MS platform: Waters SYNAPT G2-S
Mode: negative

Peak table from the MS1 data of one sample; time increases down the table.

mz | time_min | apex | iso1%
662.441 | 11.50 | 9.4e2 | -
383.316 | 11.51 | 6.4e3 | 28
341.306 | 11.51 | 5.0e3 | -
479.296 | 11.51 | 4.1e3 | 19
476.278 | 11.51 | 4.1e3 | -
502.289 | 11.51 | 2.6e3 | 33
399.347 | 11.51 | 2.5e3 | -
856.512 | 11.51 | 2.4e3 | -
527.299 | 11.51 | 2.3e3 | -
435.347 | 11.51 | 2.3e3 | -
584.525 | 11.51 | 2.1e3 | -
557.457 | 11.51 | 2.0e3 | -
795.514 | 11.51 | 1.8e3 | -
638.571 | 11.51 | 1.8e3 | -
730.537 | 11.51 | 1.8e3 | 59
413.232 | 11.51 | 1.7e3 | -
844.498 | 11.51 | 1.7e3 | -
323.294 | 11.51 | 1.6e3 | -
597.447 | 11.51 | 1.6e3 | -
597.377 | 11.51 | 1.6e3 | -
419.256 | 11.51 | 1.5e3 | -
871.543 | 11.51 | 1.5e3 | -
889.567 | 11.51 | 1.5e3 | -
567.365 | 11.51 | 1.4e3 | -
845.487 | 11.51 | 1.3e3 | -
717.395 | 11.51 | 1.2e3 | -
759.511 | 11.51 | 1.2e3 | -
846.510 | 11.51 | 1.2e3 | -
715.488 | 11.51 | 1.2e3 | -
809.519 | 11.51 | 1.1e3 | -
671.464 | 11.51 | 1.1e3 | -
732.490 | 11.51 | 1.1e3 | -
775.508 | 11.51 | 1.0e3 | -
598.382 | 11.51 | 9.8e2 | -
712.490 | 11.51 | 9.5e2 | -
814.538 | 11.51 | 9.3e2 | -
808.492 | 11.51 | 9.2e2 | -
513.321 | 11.53 | 4.1e3 | -
425.327 | 11.53 | 3.6e3 | -
490.329 | 11.53 | 2.5e3 | -
852.477 | 11.53 | 1.2e3 | 59
719.486 | 11.53 | 1.1e3 | -
415.249 | 11.56 | 5.3e3 | -
281.248 | 11.56 | 3.8e3 | 28
285.243 | 11.58 | 7.0e3 | -
511.306 | 11.58 | 3.8e3 | 40
377.196 | 11.58 | 2.3e3 | -
789.510 | 11.58 | 2.1e3 | -
591.366 | 11.58 | 1.9e3 | -
524.359 | 11.58 | 1.6e3 | -
363.216 | 11.58 | 1.1e3 | -
363.181 | 11.58 | 9.3e2 | -
493.295 | 11.59 | 2.6e3 | 35
481.352 | 11.59 | 1.6e3 | -
501.320 | 11.59 | 1.2e3 | -
514.328 | 11.59 | 9.6e2 | -
241.217 | 11.61 | 7.5e3 | -
361.201 | 11.61 | 5.8e3 | 23
437.363 | 11.61 | 2.4e3 | 24
379.212 | 11.61 | 2.4e3 | -
419.352 | 11.61 | 1.1e3 | -
413.269 | 11.63 | 8.6e3 | 32
527.373 | 11.63 | 4.5e3 | -
355.264 | 11.63 | 3.9e3 | -
583.363 | 11.66 | 1.7e3 | 38
468.317 | 11.68 | 1.1e3 | -
267.233 | 11.70 | 4.2e3 | -
515.300 | 11.70 | 2.9e3 | 35
365.196 | 11.70 | 1.5e3 | -
367.212 | 11.70 | 1.0e3 | -
441.357 | 11.71 | 2.9e3 | 28
778.556 | 11.71 | 1.4e3 | -
324.254 | 11.74 | 2.6e3 | -
325.274 | 11.74 | 1.9e3 | -
380.316 | 11.74 | 1.1e3 | -
271.228 | 11.78 | 4.4e3 | -
313.238 | 11.78 | 2.3e3 | -
402.301 | 11.79 | 9.3e3 | -
535.399 | 11.81 | 4.1e3 | 46
721.500 | 11.81 | 3.7e3 | -
794.567 | 11.81 | 3.3e3 | -
557.457 | 11.81 | 2.5e3 | 48
283.264 | 11.81 | 2.1e3 | -
699.514 | 11.81 | 2.0e3 | -
754.573 | 11.81 | 1.4e3 | -
842.462 | 11.81 | 1.3e3 | 51
852.477 | 11.81 | 1.3e3 | -
492.344 | 11.81 | 9.4e2 | -
305.248 | 11.83 | 8.1e3 | 22
455.316 | 11.83 | 4.4e3 | -
457.330 | 11.83 | 2.8e3 | -
368.316 | 11.85 | 6.0e3 | -
597.379 | 11.85 | 2.4e3 | 44
501.322 | 11.86 | 8.4e3 | 33
428.317 | 11.86 | 7.4e3 | -
313.238 | 11.90 | 1.8e3 | -
457.287 | 11.93 | 6.5e3 | 35
327.290 | 11.93 | 2.1e3 | -
394.332 | 11.94 | 8.0e3 | 27
325.311 | 11.94 | 5.2e3 | 30
481.295 | 11.94 | 3.7e3 | 34
357.279 | 11.94 | 3.6e3 | -
305.248 | 11.94 | 2.6e3 | -
253.254 | 11.94 | 2.5e3 | -
427.379 | 11.94 | 1.1e3 | -
726.541 | 11.96 | 9.0e3 | 50
752.553 | 11.96 | 8.1e3 | 31
716.521 | 11.96 | 8.0e3 | 42
780.588 | 11.96 | 4.8e3 | 54
445.368 | 11.96 | 4.5e3 | -
756.588 | 11.96 | 4.0e3 | 48
476.278 | 11.96 | 4.0e3 | -
698.511 | 11.96 | 3.8e3 | 68
557.456 | 11.96 | 3.4e3 | 41
794.566 | 11.96 | 3.4e3 | -
725.528 | 11.96 | 3.4e3 | -
526.291 | 11.96 | 3.4e3 | -
730.573 | 11.96 | 3.2e3 | 49
502.289 | 11.96 | 3.0e3 | 20
662.474 | 11.96 | 2.8e3 | -
303.233 | 11.96 | 2.7e3 | -
736.490 | 11.96 | 2.3e3 | 59
806.599 | 11.96 | 2.0e3 | -
769.553 | 11.96 | 2.0e3 | -
793.554 | 11.96 | 1.6e3 | -
770.566 | 11.96 | 1.6e3 | -
779.576 | 11.96 | 1.5e3 | -
736.525 | 11.96 | 1.4e3 | -
480.297 | 11.96 | 1.2e3 | -
499.264 | 11.96 | 1.1e3 | -
479.277 | 11.96 | 1.1e3 | -
730.536 | 11.96 | 1.1e3 | -
772.583 | 11.96 | 1.1e3 | 42
354.301 | 11.98 | 3.6e3 | -
325.275 | 11.98 | 2.8e3 | -
439.284 | 11.98 | 1.8e3 | 34
425.305 | 11.98 | 1.6e3 | -
381.337 | 11.98 | 1.3e3 | -
397.238 | 11.99 | 2.0e3 | -
812.523 | 11.99 | 9.8e2 | -
533.254 | 12.01 | 5.0e3 | -
479.296 | 12.01 | 4.8e3 | -
528.307 | 12.01 | 3.1e3 | -
503.338 | 12.01 | 2.3e3 | -
499.363 | 12.01 | 2.2e3 | -
663.477 | 12.01 | 1.2e3 | 29
477.281 | 12.01 | 1.2e3 | -
379.175 | 12.01 | 1.1e3 | -
729.559 | 12.01 | 9.8e2 | -
830.670 | 12.01 | 9.3e2 | 49
573.451 | 12.03 | 1.7e3 | -
782.598 | 12.03 | 1.3e3 | 37
506.332 | 12.03 | 1.1e3 | -
687.516 | 12.03 | 9.8e2 | -
468.320 | 12.05 | 1.4e3 | 31
413.363 | 12.06 | 5.6e3 | 27
271.228 | 12.06 | 9.4e2 | -
499.305 | 12.08 | 4.9e3 | 38
397.331 | 12.08 | 3.1e3 | -
515.336 | 12.11 | 4.1e3 | 37
371.316 | 12.13 | 2.1e3 | -
283.264 | 12.13 | 2.1e3 | 21
469.262 | 12.13 | 2.1e3 | 40
323.331 | 12.13 | 2.0e3 | 23
397.238 | 12.14 | 2.8e3 | -
371.280 | 12.14 | 1.5e3 | -
611.463 | 12.18 | 1.2e3 | 38
712.535 | 12.18 | 1.0e3 | 45
325.311 | 12.19 | 1.3e3 | -
429.264 | 12.21 | 2.1e3 | 28
411.253 | 12.23 | 2.1e3 | 26
327.290 | 12.23 | 1.7e3 | -
409.331 | 12.25 | 1.7e3 | 27
399.254 | 12.25 | 1.6e3 | -
411.250 | 12.25 | 1.2e3 | -
313.274 | 12.31 | 2.3e3 | -
777.562 | 12.31 | 1.2e3 | -
269.248 | 12.33 | 9.0e3 | -
601.410 | 12.33 | 5.3e3 | 44
513.320 | 12.33 | 4.8e3 | 33
732.560 | 12.33 | 1.2e3 | 39
701.398 | 12.34 | 2.5e3 | -
455.316 | 12.34 | 1.9e3 | 39
333.279 | 12.34 | 1.0e3 | -
295.264 | 12.36 | 2.0e3 | -
411.253 | 12.38 | 2.0e3 | -
381.337 | 12.39 | 7.6e3 | 30
307.264 | 12.39 | 2.9e3 | -
363.326 | 12.39 | 2.8e3 | 20
523.272 | 12.39 | 2.4e3 | -
337.311 | 12.45 | 5.6e3 | 21
497.257 | 12.45 | 2.8e3 | -
399.253 | 12.45 | 1.2e3 | -
341.269 | 12.47 | 3.1e3 | -
299.259 | 12.47 | 2.9e3 | -
443.279 | 12.47 | 1.3e3 | -
561.279 | 12.49 | 1.9e3 | 39
611.463 | 12.49 | 9.4e2 | 55
495.311 | 12.53 | 3.8e3 | 47
536.504 | 12.53 | 3.7e3 | 39
